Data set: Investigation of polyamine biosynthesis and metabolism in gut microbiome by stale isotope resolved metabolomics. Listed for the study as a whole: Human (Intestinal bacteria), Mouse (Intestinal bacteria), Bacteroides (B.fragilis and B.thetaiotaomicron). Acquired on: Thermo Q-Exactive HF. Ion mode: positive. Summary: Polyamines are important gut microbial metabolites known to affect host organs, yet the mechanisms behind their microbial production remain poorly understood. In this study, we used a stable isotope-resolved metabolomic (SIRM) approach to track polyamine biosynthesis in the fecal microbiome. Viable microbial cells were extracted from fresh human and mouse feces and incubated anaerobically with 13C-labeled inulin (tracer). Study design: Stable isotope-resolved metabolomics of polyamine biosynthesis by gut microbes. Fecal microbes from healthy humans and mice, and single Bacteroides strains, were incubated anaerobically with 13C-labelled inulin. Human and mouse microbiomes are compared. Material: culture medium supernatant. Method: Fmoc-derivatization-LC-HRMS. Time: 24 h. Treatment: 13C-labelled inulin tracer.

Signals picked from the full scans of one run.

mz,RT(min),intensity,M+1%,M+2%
83.086,19.67,7.5e5,-,-
129.127,19.67,8.6e5,-,-
130.008,19.69,1.2e6,-,-
130.155,19.70,5.5e5,-,-
137.132,19.72,1.0e6,-,-
298.081,19.72,8.0e5,-,-
115.112,19.73,1.0e6,-,-
87.081,19.73,8.7e5,-,-
118.086,19.73,5.0e5,-,-
101.096,19.73,1.4e6,11,-
85.065,19.73,8.3e5,-,-
88.076,19.73,4.4e5,-,-
123.044,19.74,4.6e5,-,-
143.039,19.74,6.3e5,8,-
102.013,19.74,5.6e5,-,-
88.112,19.76,6.8e5,-,-
91.039,19.77,2.0e6,-,-
116.053,19.78,1.7e6,-,-
130.966,19.79,8.6e5,-,-
130.154,19.80,5.1e5,-,-
79.055,19.82,2.1e6,-,-
149.045,19.82,6.3e5,-,-
139.111,19.82,1.5e6,-,-
87.081,19.82,8.9e5,-,-
120.024,19.83,1.0e6,-,-
97.065,19.83,4.7e5,6,-
101.096,19.85,1.7e6,-,-
109.101,19.85,5.5e5,-,-
91.039,19.86,1.9e6,-,-
120.024,19.86,1.1e6,-,-
85.065,19.86,9.1e5,-,-
130.154,19.86,5.1e5,-,-
88.112,19.86,6.4e5,5,-
95.086,19.86,6.1e5,-,-
121.101,19.87,8.9e5,-,-
113.096,19.87,5.7e5,-,-
120.024,19.88,1.3e6,-,-
79.055,19.89,1.7e6,-,-
130.008,19.89,1.2e6,-,-
87.044,19.89,6.2e5,3,-
102.013,19.89,5.6e5,-,-
137.132,19.89,9.7e5,-,-
88.112,19.89,6.6e5,-,-
130.154,19.90,5.1e5,-,-
116.053,19.90,1.6e6,-,-
225.060,19.90,6.9e5,-,-
137.059,19.90,5.6e5,-,-
79.055,19.91,1.8e6,-,-
109.101,19.91,4.9e5,-,-
101.096,19.92,1.6e6,-,-
130.008,19.92,1.1e6,-,-
108.053,19.92,9.6e5,-,-
81.070,19.93,2.3e6,-,-
118.086,19.93,4.9e5,-,-
120.024,19.95,1.1e6,-,-
130.966,19.95,7.6e5,-,-
102.128,19.95,1.4e6,-,-
127.112,19.95,7.4e5,-,-
136.021,19.96,1.7e6,-,-
80.050,19.97,9.7e5,-,-
149.045,19.97,6.5e5,-,-
120.024,19.97,1.1e6,-,-
137.132,19.97,8.7e5,-,-
81.070,19.98,2.2e6,-,-
129.127,19.98,8.6e5,-,-
135.117,19.98,1.4e6,-,-
85.065,19.98,8.9e5,-,-
97.101,19.98,6.6e5,-,-
101.096,19.99,1.6e6,-,-
225.042,19.99,6.4e5,-,-
79.055,19.99,1.9e6,-,-
116.053,20.00,1.7e6,-,-
120.024,20.00,1.3e6,-,-
150.026,20.00,9.5e5,8,-
130.154,20.00,4.9e5,-,-
100.510,20.04,4.9e5,-,-
89.060,20.05,2.5e6,-,-
99.513,20.05,1.1e6,-,-
116.053,20.05,7.4e5,-,-
108.518,20.05,6.4e5,-,-
137.132,20.05,5.2e5,-,-
121.101,20.05,4.4e5,-,-
115.964,20.12,2.1e6,-,-
116.972,20.12,8.8e5,-,-
117.960,20.12,8.6e5,-,-
98.962,20.12,4.4e5,-,-
128.951,20.13,1.3e6,2,-
158.961,20.15,1.6e6,2,-
158.002,20.15,1.4e6,4,-
143.958,20.15,8.1e5,3,38
153.127,20.15,7.8e5,10,-
184.985,20.15,6.1e5,-,-
161.969,20.15,6.0e5,-,-
135.116,20.15,5.5e5,10,-
116.052,20.17,9.1e5,-,-
115.112,20.17,6.0e5,-,-
115.964,20.34,1.2e6,2,40
153.127,20.37,1.6e6,11,-
116.053,20.37,1.3e6,-,-
130.008,20.37,9.5e5,4,-
115.112,20.37,8.8e5,-,-
130.966,20.37,7.7e5,-,-
129.127,20.37,7.0e5,-,-
106.992,20.37,6.9e5,-,-
140.951,20.37,6.6e5,-,-
93.070,20.37,6.3e5,-,-
143.143,20.37,5.5e5,-,-
143.959,20.37,5.5e5,-,-
91.039,20.44,1.9e6,-,-
101.096,20.44,1.5e6,6,-
116.053,20.44,1.4e6,8,5
136.021,20.44,8.3e5,9,7
129.127,20.44,7.7e5,11,-
97.101,20.44,6.8e5,8,-
93.070,20.44,6.4e5,8,-
143.143,20.44,6.1e5,-,-
111.117,20.44,5.6e5,11,-
299.061,20.45,3.0e6,-,-
371.101,20.45,2.0e6,26,-
153.127,20.45,1.9e6,11,-
135.117,20.45,1.9e6,11,-
131.162,20.45,1.8e6,4,-
81.070,20.45,1.8e6,7,-
279.159,20.45,1.4e6,18,2
121.101,20.45,1.3e6,-,-
114.091,20.45,1.3e6,7,-
171.149,20.45,1.2e6,10,4
99.513,20.45,1.1e6,-,-
130.966,20.45,9.7e5,-,-
115.112,20.45,9.6e5,-,-
83.086,20.45,8.7e5,8,-
137.132,20.45,8.5e5,11,-
87.081,20.45,8.1e5,-,-
139.112,20.45,7.9e5,10,-
85.065,20.45,7.7e5,-,-
281.051,20.45,7.6e5,-,-
224.063,20.45,7.5e5,8,8
143.959,20.45,7.4e5,-,-
176.972,20.45,6.8e5,-,-
214.089,20.45,5.9e5,12,-
205.086,20.45,5.8e5,14,-
300.060,20.45,5.7e5,-,-
299.078,20.45,5.6e5,-,-
141.959,20.45,5.5e5,6,-
225.042,20.45,5.0e5,-,-
102.128,20.45,4.7e5,-,-
127.112,20.45,4.7e5,9,-
95.086,20.45,4.5e5,9,-
100.510,20.45,4.4e5,-,-
184.985,20.45,4.4e5,-,-
146.961,20.45,4.4e5,-,-
137.132,20.49,7.4e5,-,-
298.081,20.49,6.6e5,-,-
136.021,20.49,8.7e5,-,-
108.053,20.49,8.1e5,4,-
83.086,20.49,7.6e5,-,-
89.060,20.50,2.8e6,6,-
130.966,20.50,8.5e5,-,-
107.086,20.51,7.3e5,-,-
105.053,20.51,4.4e5,-,-
81.070,20.59,8.1e5,-,-
116.053,20.61,1.7e6,2,-
299.061,20.61,3.1e6,-,-
91.039,20.61,2.2e6,-,-
153.127,20.61,2.1e6,-,-
371.100,20.61,2.1e6,26,16
79.055,20.61,1.8e6,-,-
101.096,20.61,1.6e6,-,-
114.091,20.61,1.3e6,-,-
131.162,20.61,1.2e6,-,-
115.112,20.61,1.2e6,-,-
130.008,20.61,1.0e6,-,-
137.132,20.61,9.8e5,-,-
130.966,20.61,9.0e5,-,-
129.127,20.61,8.9e5,-,-
83.086,20.61,8.9e5,-,-
93.070,20.61,7.7e5,-,-
99.512,20.61,7.6e5,-,-
143.143,20.61,7.1e5,10,-
111.117,20.61,6.6e5,7,-
300.060,20.61,5.4e5,-,-
127.112,20.61,5.1e5,-,-
95.086,20.61,4.9e5,-,-
143.959,20.61,4.3e5,-,-
89.060,20.62,1.8e6,-,-
81.070,20.64,1.7e6,-,-
116.053,20.64,1.4e6,-,-
91.039,20.68,1.7e6,-,-
130.966,20.68,7.1e5,-,-
89.060,20.69,3.0e6,-,-
116.972,20.70,5.5e5,-,-
79.055,20.72,1.5e6,-,-
101.096,20.72,1.4e6,-,-
111.117,20.72,5.1e5,-,-
83.086,20.72,7.5e5,-,-
93.070,20.72,6.2e5,9,-
105.053,20.72,4.7e5,-,-
115.964,20.73,1.8e6,-,-
131.162,20.73,1.2e6,-,-
136.021,20.73,8.7e5,10,-
